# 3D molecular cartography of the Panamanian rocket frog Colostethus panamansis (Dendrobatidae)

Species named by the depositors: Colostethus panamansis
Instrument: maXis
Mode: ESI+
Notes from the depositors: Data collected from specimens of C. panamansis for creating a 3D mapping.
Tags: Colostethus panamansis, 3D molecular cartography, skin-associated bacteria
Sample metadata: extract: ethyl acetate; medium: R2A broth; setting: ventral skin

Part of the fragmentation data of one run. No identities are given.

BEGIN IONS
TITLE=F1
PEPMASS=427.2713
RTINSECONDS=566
111.0479 4
121.0989 4
133.0710 4
135.0792 3
143.0709 3
144.0790 3
145.1037 3
146.1021 3
149.0263 3
153.0112 3
153.0887 3
153.1294 3
171.0125 3
173.0983 4
195.1052 3
196.1348 3
203.1096 3
215.0193 4
245.1465 3
267.1241 7
274.1482 3
354.2786 3
366.2263 3
381.2261 5
407.2562 3
424.2534 3
425.2549 8
427.2654 100
END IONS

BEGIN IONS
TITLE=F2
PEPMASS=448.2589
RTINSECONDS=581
95.0853 45
105.0713 38
109.0934 33
110.1014 44
124.0742 38
125.0946 72
128.0105 39
137.0941 38
151.0761 38
163.0481 45
169.1163 33
180.1422 35
188.0793 33
189.1082 76
205.1222 46
221.1096 41
227.1208 53
233.0725 100
238.9826 34
245.1195 44
264.1548 42
280.1557 36
299.0728 36
335.1786 90
350.2419 42
366.1566 54
377.1924 80
413.2054 38
END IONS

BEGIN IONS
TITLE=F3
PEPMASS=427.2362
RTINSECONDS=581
105.0731 2
131.0864 2
133.0887 2
137.0641 2
153.0184 1
153.0846 2
167.1051 3
195.1185 2
205.1591 1
215.0432 1
217.1419 1
225.0596 1
225.1887 1
240.1290 1
259.1034 2
262.1417 2
262.8840 2
267.1160 2
279.0164 1
293.2539 1
319.1945 1
321.1360 1
367.2054 1
382.1168 1
393.1617 1
425.2089 2
425.2469 11
427.2298 100
END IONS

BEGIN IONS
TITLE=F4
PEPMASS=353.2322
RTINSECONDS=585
127.0740 5
147.0821 5
157.1014 5
179.0302 4
184.9618 4
199.1511 4
235.1366 8
238.0987 7
255.0161 4
315.1571 4
333.1941 5
351.1371 4
351.2129 100
END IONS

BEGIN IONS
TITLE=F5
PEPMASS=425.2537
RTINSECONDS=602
135.0762 7
139.0999 6
153.0864 9
167.1055 8
170.0549 6
174.9941 6
186.1465 11
197.0784 8
211.0658 6
229.0596 7
231.1606 6
235.1491 6
241.1747 7
249.0032 6
249.1507 9
294.1679 7
317.0746 6
331.1283 6
333.1274 25
348.9819 6
364.3021 7
365.1261 7
367.1425 10
367.2106 9
392.3237 9
423.1239 7
423.1922 9
425.2559 100
END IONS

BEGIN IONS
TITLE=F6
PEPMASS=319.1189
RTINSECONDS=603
108.0855 74
109.1025 90
111.0756 90
117.0564 84
117.9582 79
123.1166 100
135.0789 69
135.1024 65
149.1301 66
150.0666 94
155.1053 85
163.1498 74
165.0162 79
165.0744 70
167.0831 75
175.0655 67
183.1039 86
196.9746 59
209.1025 76
211.0752 59
211.1699 63
215.1291 62
227.1472 68
227.9605 63
232.0932 66
272.1638 68
276.1178 61
303.1876 75
END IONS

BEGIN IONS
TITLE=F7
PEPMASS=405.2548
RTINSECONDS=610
109.1035 7
115.0720 4
134.0721 4
155.0191 6
171.0154 9
179.1598 4
214.1202 100
215.1295 13
232.1288 18
242.2754 5
284.2895 5
292.1601 5
362.1523 4
403.2360 5
END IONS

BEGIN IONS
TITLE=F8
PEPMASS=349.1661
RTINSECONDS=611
101.0599 2
112.0418 2
121.0295 6
129.0542 2
133.0655 6
149.0598 4
149.0861 3
165.0558 6
167.1042 2
179.0207 2
183.0987 2
189.1077 4
192.1386 2
195.9840 3
226.9515 3
251.2015 2
266.1452 3
268.1505 2
289.0965 3
291.1671 2
303.1757 2
305.1723 3
306.1340 3
333.2824 2
347.1781 4
347.2269 4
347.3302 3
349.1621 100
END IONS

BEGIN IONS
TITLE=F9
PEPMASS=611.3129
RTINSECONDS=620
125.0941 38
135.0773 27
149.1419 24
151.1050 23
161.1306 32
164.9775 22
177.1156 37
181.1067 22
197.0774 37
197.1180 37
209.0893 24
241.0678 22
296.1176 31
315.1049 32
327.2062 25
337.1028 65
338.1014 30
373.1895 25
423.1996 100
433.2177 60
437.2085 44
491.2175 32
493.2349 30
553.2767 66
594.3273 33
608.3723 37
609.3187 48
609.3617 43
END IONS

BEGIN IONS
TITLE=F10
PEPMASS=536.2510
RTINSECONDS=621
131.0826 15
132.0929 12
137.0561 8
155.1049 6
159.1172 11
169.0999 8
170.0999 6
189.1257 11
214.1576 32
227.1269 6
232.1719 9
233.0723 6
235.2055 11
251.1300 6
261.1388 8
282.2746 7
296.1623 18
336.2262 6
356.1852 14
416.2045 25
417.2156 9
476.2234 49
477.2341 15
479.2627 7
533.2633 10
533.3059 16
534.3197 12
536.2468 100
END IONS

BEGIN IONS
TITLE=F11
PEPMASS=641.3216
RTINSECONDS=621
119.0837 14
129.0703 16
145.1053 13
147.1144 13
149.0963 15
259.2054 42
325.1968 66
326.2098 14
337.1055 14
338.1075 19
341.2068 15
349.1633 15
353.2273 17
383.2168 12
401.2189 30
437.1967 25
461.2550 52
462.2510 14
481.2381 13
521.2689 66
522.2728 13
580.2746 17
581.2888 100
582.3038 35
605.2919 13
638.3938 25
639.2542 16
639.3263 51
END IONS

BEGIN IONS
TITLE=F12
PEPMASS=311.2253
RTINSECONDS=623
95.0496 4
105.0369 5
107.0870 6
123.0477 4
123.0795 7
137.0582 9
161.0990 9
162.0703 17
163.0726 5
165.0519 7
171.0813 6
207.0830 5
235.0744 5
309.2024 6
309.3268 100
END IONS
